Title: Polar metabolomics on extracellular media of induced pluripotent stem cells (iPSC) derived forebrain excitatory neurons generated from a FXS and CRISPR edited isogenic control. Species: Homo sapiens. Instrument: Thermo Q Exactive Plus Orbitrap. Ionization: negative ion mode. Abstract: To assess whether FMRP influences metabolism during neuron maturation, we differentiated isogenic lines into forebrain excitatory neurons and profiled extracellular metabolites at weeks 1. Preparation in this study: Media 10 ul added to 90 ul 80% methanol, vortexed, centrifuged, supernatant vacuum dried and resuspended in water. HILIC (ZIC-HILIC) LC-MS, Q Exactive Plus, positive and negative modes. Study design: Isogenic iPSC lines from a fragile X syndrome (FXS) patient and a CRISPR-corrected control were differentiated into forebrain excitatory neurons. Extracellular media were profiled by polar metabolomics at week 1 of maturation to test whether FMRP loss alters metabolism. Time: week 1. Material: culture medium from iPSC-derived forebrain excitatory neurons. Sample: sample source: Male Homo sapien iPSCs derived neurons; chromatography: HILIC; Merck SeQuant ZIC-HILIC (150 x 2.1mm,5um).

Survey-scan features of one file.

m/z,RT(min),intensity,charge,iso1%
147.075,3.92,5.1e4,-,-
175.025,3.92,5.0e4,-,-
88.039,3.92,4.8e4,-,-
99.055,3.92,4.8e4,-,-
141.020,3.92,4.8e4,-,-
153.066,3.92,4.3e4,-,-
228.052,3.92,4.2e4,-,-
107.031,3.92,4.1e4,-,-
233.068,3.92,3.9e4,-,-
354.143,3.92,3.4e4,-,-
238.093,3.92,3.2e4,-,-
180.029,3.92,3.1e4,-,-
224.104,3.94,1.6e5,-,-
113.023,3.94,7.4e4,-,-
72.008,3.94,4.5e4,-,-
121.014,3.94,3.8e4,-,-
117.020,3.99,2.0e5,-,-
109.051,3.99,6.4e4,-,-
206.068,3.99,5.8e4,-,-
152.082,3.99,5.5e4,-,-
176.093,3.99,5.1e4,-,-
84.044,3.99,4.9e4,-,-
139.061,3.99,4.7e4,-,-
110.071,3.99,4.5e4,-,-
83.032,3.99,4.5e4,-,-
121.003,3.99,4.4e4,-,-
171.030,3.99,4.2e4,-,-
93.027,3.99,4.2e4,-,-
194.056,3.99,4.1e4,-,-
190.081,3.99,4.1e4,-,-
167.045,3.99,3.4e4,-,-
221.068,3.99,3.4e4,-,-
155.070,3.99,3.2e4,-,-
255.089,4.01,7.3e4,-,-
174.030,4.01,4.6e4,-,-
71.012,4.04,5.5e4,-,-
188.939,4.04,4.4e4,-,-
95.979,4.04,3.7e4,-,-
168.049,4.06,7.5e4,-,-
312.011,4.06,5.3e4,-,-
74.992,4.06,4.0e4,-,-
129.018,4.08,9.3e4,-,-
228.932,4.08,9.2e4,-,-
136.990,4.08,9.1e4,-,-
158.081,4.08,3.7e4,-,-
112.984,4.08,3.5e4,-,-
162.959,4.11,1.3e5,-,-
205.092,4.11,4.7e4,-,-
119.048,4.11,4.0e4,-,-
99.055,4.11,3.4e4,-,-
188.082,4.13,5.6e4,-,-
109.051,4.13,5.1e4,-,-
201.041,4.13,4.8e4,-,-
124.014,4.13,4.3e4,-,-
194.905,4.13,4.1e4,-,-
127.014,4.16,3.6e4,-,-
164.034,4.16,3.3e4,-,-
214.109,4.18,6.0e4,-,-
136.039,4.18,5.7e4,-,-
208.062,4.18,5.5e4,-,-
95.979,4.18,4.6e4,-,-
134.059,4.18,3.4e4,-,-
99.925,4.18,3.2e4,-,-
468.129,4.19,2.1e5,-,-
197.058,4.21,7.7e4,-,-
107.060,4.21,6.2e4,-,-
199.081,4.21,6.1e4,-,-
186.041,4.21,6.0e4,-,-
141.020,4.21,5.2e4,-,-
180.041,4.21,4.8e4,-,-
137.940,4.21,4.8e4,-,-
179.093,4.21,4.6e4,-,-
160.087,4.21,4.5e4,-,-
188.065,4.21,4.3e4,-,-
206.068,4.21,4.2e4,-,-
154.946,4.21,4.1e4,-,-
151.039,4.21,3.7e4,-,-
168.077,4.21,3.6e4,-,-
163.025,4.21,3.6e4,-,-
232.120,4.21,3.2e4,-,-
164.057,4.23,4.6e4,-,-
145.059,4.23,4.3e4,-,-
178.025,4.23,3.2e4,-,-
173.057,4.23,3.1e4,-,-
398.087,4.23,2.4e5,1,16
117.020,4.25,1.9e5,-,-
192.088,4.25,4.6e4,-,-
153.066,4.25,4.4e4,-,-
226.093,4.25,4.2e4,-,-
112.003,4.25,3.8e4,-,-
72.008,4.25,3.6e4,-,-
194.057,4.25,3.3e4,-,-
297.111,4.25,3.2e4,-,-
247.084,4.25,3.2e4,-,-
281.108,4.28,9.8e4,-,-
409.145,4.28,3.5e4,-,-
143.070,4.30,5.2e4,-,-
366.058,4.30,5.0e4,-,-
122.024,4.33,7.2e4,-,-
163.050,4.33,3.3e4,-,-
188.082,4.35,4.7e4,-,-
171.030,4.35,4.5e4,-,-
180.041,4.35,4.0e4,-,-
148.014,4.35,4.0e4,-,-
293.127,4.35,3.7e4,-,-
214.092,4.35,3.5e4,-,-
129.045,4.35,3.5e4,-,-
103.039,4.35,3.4e4,-,-
93.977,4.38,1.4e5,-,-
304.084,4.38,3.3e4,-,-
163.014,4.38,2.9e4,-,-
431.189,4.38,3.8e4,1,22
110.975,4.40,2.0e5,-,-
260.094,4.40,1.1e5,1,8
463.192,4.40,4.1e4,-,-
167.045,4.40,3.4e4,-,-
158.081,4.40,3.3e4,-,-
185.154,4.40,3.2e4,-,-
400.112,4.42,1.2e5,-,-
305.079,4.42,1.1e5,1,6
326.066,4.42,4.7e4,-,-
151.039,4.42,3.7e4,-,-
158.126,4.42,3.4e4,-,-
95.974,4.45,7.1e4,-,-
100.984,4.45,7.0e4,-,-
112.984,4.45,4.1e4,-,-
124.039,4.47,4.6e4,-,-
197.057,4.50,5.5e4,-,-
198.088,4.50,5.3e4,-,-
164.057,4.50,5.1e4,-,-
126.055,4.50,5.1e4,-,-
84.044,4.50,4.6e4,-,-
124.059,4.50,4.5e4,-,-
147.019,4.50,4.3e4,-,-
174.086,4.50,4.1e4,-,-
186.067,4.50,3.9e4,-,-
163.050,4.50,3.6e4,-,-
80.010,4.50,3.3e4,-,-
401.116,4.50,3.2e4,-,-
234.063,4.52,2.9e4,-,-
117.020,4.54,2.1e5,-,-
134.894,4.54,6.3e4,-,-
167.107,4.54,5.1e4,-,-
134.071,4.57,2.4e5,-,-
109.003,4.57,8.2e4,-,-
76.987,4.57,5.7e4,-,-
124.014,4.57,5.4e4,-,-
163.070,4.57,5.0e4,-,-
151.014,4.57,4.6e4,-,-
136.039,4.57,4.1e4,-,-
112.984,4.57,4.1e4,-,-
228.100,4.57,2.9e4,-,-
176.065,4.59,6.0e4,-,-
94.037,4.59,5.6e4,-,-
211.081,4.59,5.3e4,-,-
174.030,4.59,5.1e4,-,-
74.992,4.59,4.9e4,-,-
175.025,4.59,4.8e4,-,-
123.038,4.59,4.7e4,-,-
99.055,4.59,4.5e4,-,-
194.056,4.59,4.4e4,-,-
140.071,4.59,3.2e4,-,-
141.020,4.62,6.5e4,-,-
139.061,4.62,6.1e4,-,-
170.072,4.62,5.7e4,-,-
215.057,4.62,5.1e4,-,-
125.071,4.62,4.9e4,-,-
171.030,4.62,4.7e4,-,-
129.045,4.62,4.6e4,-,-
190.081,4.62,4.6e4,-,-
163.025,4.62,4.5e4,-,-
198.041,4.62,4.4e4,-,-
112.003,4.62,4.1e4,-,-
164.890,4.62,3.9e4,-,-
240.143,4.62,3.0e4,-,-
262.067,4.62,3.0e4,-,-
224.069,4.62,2.9e4,-,-
73.028,4.64,1.2e5,-,-
88.039,4.64,8.7e4,-,-
194.905,4.64,3.5e4,-,-
204.052,4.67,5.1e4,-,-
221.068,4.67,5.1e4,-,-
93.027,4.67,4.5e4,-,-
240.085,4.67,4.4e4,-,-
176.093,4.69,4.9e4,-,-
84.950,4.71,1.7e5,-,-
243.081,4.71,1.1e5,-,-
107.060,4.71,4.0e4,-,-
117.020,4.74,1.9e5,-,-
115.003,4.74,9.3e4,-,-
95.979,4.74,5.6e4,-,-
122.966,4.74,5.6e4,-,-
119.048,4.74,5.4e4,-,-
215.105,4.74,5.0e4,-,-
217.084,4.74,4.4e4,-,-
199.081,4.74,4.4e4,-,-
188.046,4.74,4.2e4,-,-
160.087,4.74,4.2e4,-,-
153.066,4.74,3.6e4,-,-
214.092,4.74,3.5e4,-,-
262.094,4.74,3.5e4,-,-
145.059,4.74,3.5e4,-,-
164.057,4.76,5.6e4,-,-
167.931,4.76,4.6e4,-,-
130.050,4.76,4.3e4,-,-
147.075,4.76,3.1e4,-,-
144.102,4.79,5.0e4,-,-
310.029,4.81,3.9e4,-,-
192.077,4.81,3.3e4,-,-
165.030,4.81,3.2e4,-,-
151.076,4.81,3.1e4,-,-
156.066,4.81,3.0e4,-,-
190.036,4.83,1.1e5,-,-
120.032,4.83,5.0e4,-,-
194.905,4.83,4.8e4,-,-
136.998,4.86,6.1e4,-,-
139.050,4.88,2.0e5,-,-
226.109,4.88,1.1e5,-,-
189.089,4.88,9.9e4,-,-
278.116,4.88,8.6e4,-,-
170.071,4.88,8.3e4,-,-
239.068,4.88,7.5e4,-,-
168.040,4.88,7.4e4,-,-
126.030,4.88,7.1e4,-,-
155.045,4.88,7.0e4,-,-
186.067,4.88,6.9e4,-,-
231.088,4.88,6.7e4,-,-
238.073,4.88,6.6e4,-,-
142.050,4.88,6.6e4,-,-
241.121,4.88,6.5e4,-,-
211.097,4.88,6.2e4,-,-
242.068,4.88,5.8e4,-,-
236.093,4.88,5.8e4,-,-
93.027,4.88,5.4e4,-,-
263.105,4.88,5.2e4,-,-
244.120,4.88,4.8e4,-,-
225.077,4.88,4.8e4,-,-
257.240,4.88,4.5e4,-,-
343.073,4.88,4.5e4,-,-
292.096,4.88,4.2e4,-,-
283.096,4.88,4.0e4,-,-
229.092,4.88,3.8e4,-,-
227.057,4.88,3.8e4,-,-
233.104,4.88,3.7e4,-,-
221.068,4.88,3.5e4,-,-
306.111,4.88,3.5e4,-,-
228.100,4.88,3.4e4,-,-
262.085,4.88,3.4e4,-,-
191.057,4.91,2.2e5,-,-
200.057,4.91,2.2e5,-,-
155.035,4.91,2.1e5,-,-
188.057,4.91,2.1e5,-,-
211.073,4.91,1.9e5,-,-
205.073,4.91,1.8e5,-,-
199.062,4.91,1.7e5,-,-
178.061,4.91,1.7e5,-,-
182.046,4.91,1.6e5,-,-
158.035,4.91,1.6e5,-,-
193.072,4.91,1.6e5,-,-
176.082,4.91,1.6e5,-,-
113.034,4.91,1.6e5,-,-
151.062,4.91,1.5e5,-,-
176.057,4.91,1.5e5,-,-
98.035,4.91,1.5e5,-,-
162.030,4.91,1.5e5,-,-
179.057,4.91,1.4e5,-,-
213.078,4.91,1.4e5,-,-
185.046,4.91,1.4e5,-,-
170.046,4.91,1.4e5,-,-
218.068,4.91,1.3e5,-,-
154.061,4.91,1.3e5,-,-
137.046,4.91,1.3e5,-,-
203.057,4.91,1.3e5,-,-
177.041,4.91,1.3e5,-,-
201.089,4.91,1.3e5,-,-
217.073,4.91,1.2e5,-,-
158.054,4.91,1.1e5,-,-
180.077,4.91,1.1e5,-,-
212.057,4.91,1.1e5,-,-
147.055,4.91,1.1e5,-,-
189.041,4.91,1.0e5,-,-
160.070,4.91,1.0e5,-,-
146.046,4.91,9.9e4,-,-
187.081,4.91,9.4e4,-,-
178.073,4.91,9.3e4,-,-
123.066,4.91,9.0e4,-,-
102.055,4.91,8.6e4,-,-
219.088,4.91,8.6e4,-,-
214.109,4.91,8.5e4,-,-
215.057,4.91,8.5e4,-,-
217.084,4.91,8.5e4,-,-
207.089,4.91,8.5e4,-,-
174.041,4.91,8.5e4,-,-
221.154,4.91,8.5e4,-,-
84.019,4.91,8.3e4,-,-
195.067,4.91,7.7e4,-,-
181.051,4.91,7.3e4,-,-
229.072,4.91,7.1e4,-,-
152.082,4.91,6.5e4,-,-
186.041,4.91,6.3e4,-,-
165.018,4.91,6.0e4,-,-
216.052,4.91,6.0e4,-,-
201.041,4.91,5.9e4,-,-
204.052,4.91,5.8e4,-,-
121.003,4.91,5.5e4,-,-
174.030,4.91,5.5e4,-,-
294.111,4.91,5.5e4,-,-
270.100,4.91,5.3e4,-,-
139.061,4.91,5.3e4,-,-
256.095,4.91,5.1e4,-,-
255.088,4.91,5.1e4,-,-
271.131,4.91,4.6e4,-,-
163.050,4.91,4.4e4,-,-
252.089,4.91,4.3e4,-,-
229.109,4.91,4.1e4,-,-
290.116,4.91,4.1e4,-,-
269.080,4.91,3.8e4,-,-
247.095,4.91,3.6e4,-,-
299.114,4.91,3.5e4,-,-
258.111,4.91,3.3e4,-,-
245.079,4.91,3.2e4,-,-
222.062,4.91,3.1e4,-,-
244.084,4.91,9.3e4,-,-
296.127,4.91,5.9e4,-,-
89.013,4.93,2.2e5,-,-
230.104,4.93,1.9e5,-,-
110.024,4.93,1.7e5,-,-
227.104,4.93,1.6e5,-,-
187.073,4.93,1.3e5,-,-
215.093,4.93,1.2e5,-,-
232.084,4.93,1.2e5,-,-
190.061,4.93,1.1e5,-,-
220.084,4.93,1.1e5,-,-
257.116,4.93,1.0e5,-,-
230.068,4.93,1.0e5,-,-
279.039,4.93,9.6e4,-,-
180.041,4.93,8.2e4,-,-
199.081,4.93,8.1e4,-,-
139.014,4.93,8.0e4,-,-
246.100,4.93,7.9e4,-,-
188.046,4.93,7.5e4,-,-
208.062,4.93,7.2e4,-,-
206.068,4.93,6.9e4,-,-
258.100,4.93,6.8e4,-,-
235.073,4.93,6.7e4,-,-
224.057,4.93,6.5e4,-,-
234.099,4.93,6.3e4,-,-
199.098,4.93,5.9e4,-,-
179.093,4.93,5.6e4,-,-
276.100,4.93,5.3e4,-,-
256.120,4.93,5.2e4,-,-
287.126,4.93,4.9e4,-,-
125.071,4.93,4.7e4,-,-
297.098,4.93,4.6e4,-,-
257.079,4.93,4.6e4,-,-
284.127,4.93,4.3e4,-,-
228.052,4.93,4.3e4,-,-
285.111,4.93,4.3e4,-,-
261.089,4.93,4.0e4,-,-
260.115,4.93,4.0e4,-,-
238.092,4.93,4.0e4,-,-
308.127,4.93,3.8e4,-,-
232.120,4.93,3.8e4,-,-
321.122,4.93,3.7e4,-,-
272.116,4.93,3.5e4,-,-
578.187,4.93,4.2e4,1,29
72.008,4.95,1.2e5,-,-
243.088,4.95,6.1e4,-,-
115.920,4.95,5.8e4,-,-
144.081,4.95,5.2e4,-,-
283.119,4.95,5.1e4,-,-
386.182,4.95,4.8e4,-,-
269.104,4.95,4.2e4,-,-
385.109,4.95,3.8e4,-,-
236.125,4.95,3.6e4,-,-
257.104,4.95,3.4e4,-,-
257.176,4.95,3.3e4,-,-
301.106,4.95,3.1e4,-,-
235.083,4.95,3.0e4,-,-
295.119,4.95,2.9e4,-,-
532.177,4.96,3.2e4,-,-
385.071,4.98,2.2e5,-,-
375.160,4.98,2.0e5,1,21
243.062,4.98,1.8e5,1,6
387.066,4.98,1.0e5,-,-
265.148,4.98,9.3e4,-,-
152.071,4.98,6.6e4,-,-
294.179,4.98,6.0e4,-,-
238.002,4.98,6.0e4,-,-
683.268,4.98,4.6e4,-,-
224.027,4.98,4.1e4,-,-
551.150,4.98,3.8e4,-,-
310.130,4.98,3.8e4,-,-
239.000,4.98,3.2e4,-,-
271.083,4.98,3.2e4,-,-
246.057,4.98,2.9e4,-,-
306.058,4.98,6.8e4,-,-
539.198,4.98,5.0e4,1,19
408.142,5.00,2.2e5,1,20
139.006,5.00,9.4e4,-,-
